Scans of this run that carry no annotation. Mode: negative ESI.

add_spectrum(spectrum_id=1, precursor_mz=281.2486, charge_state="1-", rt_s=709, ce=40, mz=[281.249,281.175,281.342], intensity=[100,1,1])

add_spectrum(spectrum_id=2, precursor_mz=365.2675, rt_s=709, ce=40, mz=[283.264,365.270,59.013,297.154,61.987,217.180,126.095], intensity=[100,29,18,10,7,7,6])

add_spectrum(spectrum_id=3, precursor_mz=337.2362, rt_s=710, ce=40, mz=[255.233,96.959,59.013,301.790,233.251,61.987,98.121,218.994,189.799], intensity=[100,19,19,10,8,8,6,6,6])

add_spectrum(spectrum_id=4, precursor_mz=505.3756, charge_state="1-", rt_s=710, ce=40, mz=[59.013,445.355], intensity=[100,8])

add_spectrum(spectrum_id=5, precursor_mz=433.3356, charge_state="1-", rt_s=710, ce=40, mz=[59.013,283.262,109.017,154.949], intensity=[100,6,5,5])

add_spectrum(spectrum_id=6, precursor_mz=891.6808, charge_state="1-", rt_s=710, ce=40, mz=[699.560,741.607,831.659,693.007], intensity=[100,82,42,28])

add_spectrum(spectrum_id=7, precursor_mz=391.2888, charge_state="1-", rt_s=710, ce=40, mz=[59.013], intensity=[100])

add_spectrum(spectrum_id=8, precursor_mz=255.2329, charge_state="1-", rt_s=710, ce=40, mz=[255.233,154.947], intensity=[100,1])

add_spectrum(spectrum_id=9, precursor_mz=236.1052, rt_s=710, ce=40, mz=[236.106,177.092,192.115,61.987,165.092,59.013,232.993], intensity=[100,41,27,26,12,12,11])

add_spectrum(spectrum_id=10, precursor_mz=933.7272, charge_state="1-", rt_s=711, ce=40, mz=[741.607,301.786,873.701,818.494,74.977,185.115,571.401,72.049], intensity=[100,41,38,8,7,7,7,7])

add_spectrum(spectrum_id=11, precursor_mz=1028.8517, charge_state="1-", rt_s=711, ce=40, mz=[301.800,181.903,477.948,284.728], intensity=[100,89,89,71])

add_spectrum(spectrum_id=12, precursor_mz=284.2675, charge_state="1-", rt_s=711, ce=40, mz=[284.268,61.987,129.264,111.580,140.631,206.334,57.263], intensity=[100,3,2,2,2,2,2])

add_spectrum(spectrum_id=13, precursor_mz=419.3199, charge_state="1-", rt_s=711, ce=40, mz=[59.013,337.237,255.231,103.034,61.897,82.079], intensity=[100,34,25,16,16,15])

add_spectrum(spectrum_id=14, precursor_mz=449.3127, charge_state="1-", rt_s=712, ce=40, mz=[301.800,307.222,62.154,268.452,169.599,169.582,51.220,87.413,91.326,69.370], intensity=[100,91,83,81,77,76,72,71,66,66])

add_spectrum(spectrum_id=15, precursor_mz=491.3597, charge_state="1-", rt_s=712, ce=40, mz=[301.804,301.769,62.897,62.083,142.023], intensity=[100,79,53,52,49])

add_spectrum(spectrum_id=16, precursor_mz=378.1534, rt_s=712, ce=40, mz=[61.987,301.795,378.154,221.155,236.106,220.146,293.178,207.931,162.159], intensity=[100,62,54,43,30,27,27,9,8])

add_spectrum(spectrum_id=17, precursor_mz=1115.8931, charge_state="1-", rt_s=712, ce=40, mz=[1055.873,301.774,301.807,1025.834,985.725], intensity=[100,6,6,6,4])

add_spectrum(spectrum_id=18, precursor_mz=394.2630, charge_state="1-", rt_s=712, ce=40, mz=[61.987,59.013,312.172,309.174,326.188,79.956], intensity=[100,49,36,29,15,14])

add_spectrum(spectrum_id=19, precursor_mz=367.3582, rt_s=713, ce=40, mz=[367.358,301.782,61.987,171.856,147.878,283.260,86.918], intensity=[100,15,10,7,7,7,6])

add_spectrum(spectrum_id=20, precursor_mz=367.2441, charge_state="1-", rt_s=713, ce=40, mz=[61.987,309.176,283.263,257.070,169.966,109.110], intensity=[100,77,74,67,67,65])

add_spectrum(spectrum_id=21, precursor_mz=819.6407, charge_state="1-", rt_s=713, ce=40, mz=[627.521,759.613,301.797,66.052,275.851], intensity=[100,45,19,13,12])

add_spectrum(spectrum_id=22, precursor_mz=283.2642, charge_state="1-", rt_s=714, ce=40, mz=[283.264,283.341,283.192], intensity=[100,1,1])

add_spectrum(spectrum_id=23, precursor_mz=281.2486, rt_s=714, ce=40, mz=[281.248,281.322], intensity=[100,1])

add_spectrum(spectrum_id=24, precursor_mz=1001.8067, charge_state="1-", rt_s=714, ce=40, mz=[941.786,687.487,923.766], intensity=[100,9,4])

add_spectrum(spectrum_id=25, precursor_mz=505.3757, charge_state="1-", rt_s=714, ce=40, mz=[59.013,445.356], intensity=[100,8])

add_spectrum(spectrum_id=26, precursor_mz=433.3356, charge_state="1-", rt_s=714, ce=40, mz=[59.013,301.793,215.757,249.307,64.891], intensity=[100,8,5,5,4])

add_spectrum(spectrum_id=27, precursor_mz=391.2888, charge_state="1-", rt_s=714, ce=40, mz=[59.013], intensity=[100])

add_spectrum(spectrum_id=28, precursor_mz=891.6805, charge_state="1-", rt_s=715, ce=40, mz=[699.561,831.655,741.604,301.784,227.102,65.922,136.850,76.947], intensity=[100,71,65,52,26,25,23,21])

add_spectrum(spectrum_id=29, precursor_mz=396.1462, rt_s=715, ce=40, mz=[311.169,183.011,61.987,396.148,301.805,184.018,64.063], intensity=[100,28,14,8,7,5,4])

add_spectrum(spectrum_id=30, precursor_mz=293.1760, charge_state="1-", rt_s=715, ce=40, mz=[221.154,236.105,293.177,220.147,193.159,96.959,192.115,136.089,249.186,205.124,79.957,177.092,71.013], intensity=[100,69,63,53,39,39,25,16,15,8,8,7,6])

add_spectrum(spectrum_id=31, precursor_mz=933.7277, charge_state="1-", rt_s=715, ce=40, mz=[741.609,301.778,873.707,301.820,230.117,294.053,659.842,81.012,225.894], intensity=[100,47,31,13,10,10,9,9,9])

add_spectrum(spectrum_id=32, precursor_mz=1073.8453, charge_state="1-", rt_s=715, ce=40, mz=[1013.825,997.799,941.785,759.528,301.780,242.105,313.269,652.141,76.972], intensity=[100,23,21,9,5,5,4,4,4])

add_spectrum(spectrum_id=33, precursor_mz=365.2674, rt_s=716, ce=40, mz=[283.264,365.268,59.013,297.153,301.783,288.911,186.997,92.874,84.037,317.062,234.261], intensity=[100,25,20,15,11,7,7,7,6,6,6])

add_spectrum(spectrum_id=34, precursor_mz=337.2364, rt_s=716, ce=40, mz=[255.233,96.959,59.013,154.102,321.925], intensity=[100,28,19,7,7])

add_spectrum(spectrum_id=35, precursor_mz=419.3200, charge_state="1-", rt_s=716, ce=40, mz=[59.013,301.802,255.234,404.286,87.873,115.916], intensity=[100,21,16,14,13,11])

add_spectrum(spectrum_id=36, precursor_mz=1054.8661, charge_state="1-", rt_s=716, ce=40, mz=[301.794,603.969,215.263,866.708,564.459,434.504,208.809], intensity=[100,86,81,78,78,74,73])

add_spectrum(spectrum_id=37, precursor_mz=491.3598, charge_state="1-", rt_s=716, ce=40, mz=[301.809,59.013,216.002,91.917,343.332,216.029,84.910], intensity=[100,69,65,62,59,56,52])

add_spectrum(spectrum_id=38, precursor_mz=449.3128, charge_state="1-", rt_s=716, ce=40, mz=[301.805,173.890,409.098,63.062,256.314], intensity=[100,63,60,58,57])

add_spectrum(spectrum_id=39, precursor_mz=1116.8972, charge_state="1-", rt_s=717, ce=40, mz=[1056.876,301.784,1026.809,292.189], intensity=[100,6,5,4])

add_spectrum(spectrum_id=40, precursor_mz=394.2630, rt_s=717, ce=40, mz=[61.987,59.013,312.173,309.174,301.782,326.187,214.128,138.093,183.011,57.919,91.919], intensity=[100,50,39,35,20,19,14,14,14,13,13])

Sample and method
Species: Homo sapiens
Mass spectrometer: Thermo Q Exactive HF hybrid Orbitrap
Time: 4 days
Treatment: mock infection (DMEM only)
Material: A549 cells
Strain: A549
Data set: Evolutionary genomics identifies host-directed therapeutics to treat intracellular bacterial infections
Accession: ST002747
